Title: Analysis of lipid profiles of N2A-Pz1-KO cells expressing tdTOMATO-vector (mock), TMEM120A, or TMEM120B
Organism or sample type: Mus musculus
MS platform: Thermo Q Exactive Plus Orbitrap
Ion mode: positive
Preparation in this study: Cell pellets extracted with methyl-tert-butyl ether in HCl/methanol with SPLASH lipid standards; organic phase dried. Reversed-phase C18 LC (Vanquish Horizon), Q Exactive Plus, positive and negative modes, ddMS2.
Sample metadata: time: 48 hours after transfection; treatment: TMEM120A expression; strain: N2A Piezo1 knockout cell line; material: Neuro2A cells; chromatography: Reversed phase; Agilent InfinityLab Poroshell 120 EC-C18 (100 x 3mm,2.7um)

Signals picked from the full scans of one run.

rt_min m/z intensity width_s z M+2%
17.21 884.7741 8.4e5 12 - -
17.21 989.9282 2.8e5 12 1 -
17.21 954.8467 2.6e5 15 1 -
17.22 974.9093 3.9e5 11 1 -
17.24 909.7862 8.9e5 11 1 22
17.24 932.8587 6.4e5 15 1 -
17.24 940.8517 3.2e5 18 1 18
17.25 848.8052 3.6e5 13 1 -
17.26 697.5885 1.4e5 11 1 -
17.26 1000.9250 9.3e4 12 1 -
17.27 910.8203 6.2e5 23 1 -
17.27 935.8022 2.1e5 13 1 -
17.28 654.6173 8.1e5 10 1 -
17.28 381.3507 1.3e5 11 - -
17.28 659.5726 2.4e5 10 1 -
17.28 966.8674 1.1e5 21 - -
17.30 720.6646 1.9e5 11 1 -
17.30 958.8766 1.2e5 17 - -
17.30 656.6238 1.0e5 10 - -
17.31 866.8157 4.2e5 13 1 22
17.31 423.3977 2.5e5 11 1 -
17.31 840.8240 1.5e5 12 1 -
17.31 874.8207 1.1e5 17 1 -
17.32 895.8866 6.7e5 15 1 -
17.32 565.5547 6.0e5 13 1 -
17.32 817.7512 2.6e5 10 1 -
17.32 694.6382 1.4e5 10 - -
17.32 523.4714 8.9e4 11 1 -
17.33 886.8206 5.2e5 18 - -
17.34 509.4921 3.1e5 16 - -
17.34 816.7482 8.0e5 11 - -
17.34 892.8314 6.1e5 13 1 -
17.34 936.8359 3.5e5 13 1 -
17.34 551.5026 2.5e5 14 - -
17.34 866.8449 1.6e5 15 - -
17.35 409.3821 1.4e5 17 - -
17.35 840.8265 1.1e5 8 - -
17.36 887.8240 3.4e5 18 - -
17.37 552.5060 1.1e5 11 - -
17.38 819.7786 8.2e5 12 1 18
17.38 918.8467 4.5e5 13 1 -
17.38 591.5703 2.7e5 14 1 -
17.39 907.8860 8.4e5 13 - -
17.39 865.8399 6.6e5 10 - -
17.39 922.9052 3.2e5 12 - -
17.39 577.5181 1.8e5 12 1 -
17.39 510.4955 1.2e5 13 - -
17.41 890.8500 5.1e5 15 1 -
17.41 956.8621 2.9e5 18 - -
17.42 908.8894 3.1e5 10 - -
17.42 923.9083 9.9e4 15 - -
17.43 912.8362 7.3e5 13 1 -
17.43 932.8982 5.5e5 12 - -
17.43 845.7940 2.8e5 12 - -
17.43 589.5545 2.2e5 13 - -
17.44 648.5759 2.8e5 14 - -
17.44 917.7912 1.0e5 7 1 -
17.45 946.9142 6.3e5 12 - -
17.45 934.9060 1.4e5 11 - -
17.46 430.2582 2.5e5 306 1 -
17.46 380.2789 2.1e5 342 - -
17.46 948.9209 2.0e5 10 1 -
17.46 444.2738 2.0e5 192 - -
17.47 463.3451 2.5e5 202 1 -
17.47 548.4668 1.1e5 172 - -
17.47 933.9018 4.3e5 11 - -
17.47 938.8519 3.5e5 12 - -
17.47 644.6238 1.1e5 10 - -
17.48 647.5727 4.8e5 18 - -
17.48 1029.0004 1.7e5 9 - -
17.48 429.4082 1.6e5 13 - -
17.48 590.5577 9.6e4 11 - -
17.49 947.9177 4.4e5 11 - -
17.49 397.3822 2.5e5 13 - -
17.49 957.8656 2.1e5 19 - -
17.49 846.7972 1.9e5 10 - -
17.49 625.9675 1.9e5 438 1 -
17.49 705.7146 1.8e5 15 - -
17.49 372.3690 1.4e5 9 - -
17.49 369.1249 1.3e5 8 - -
17.49 387.3801 1.2e5 4 - -
17.49 493.4074 1.2e5 267 - -
17.50 860.8889 8.5e5 11 1 23
17.50 642.6172 8.4e5 11 1 -
17.50 939.8550 2.3e5 23 - -
17.50 658.6502 2.2e5 12 1 20
17.50 515.4236 2.0e5 287 1 -
17.50 401.3766 1.2e5 13 - -
17.51 462.3418 8.5e5 252 - -
17.51 371.3651 2.9e5 13 - -
17.51 671.6423 2.5e5 13 - -
17.51 472.4354 1.9e5 177 - -
17.51 469.4025 9.8e4 36 - -
17.51 702.7015 9.7e4 12 - -
17.52 951.9123 2.7e5 9 - -
17.52 566.9119 2.5e5 449 - -
17.52 501.4075 2.4e5 21 - -
17.52 1019.9495 1.7e5 11 1 -
17.52 536.9569 1.5e5 416 - -
17.52 455.3868 1.2e5 14 - -
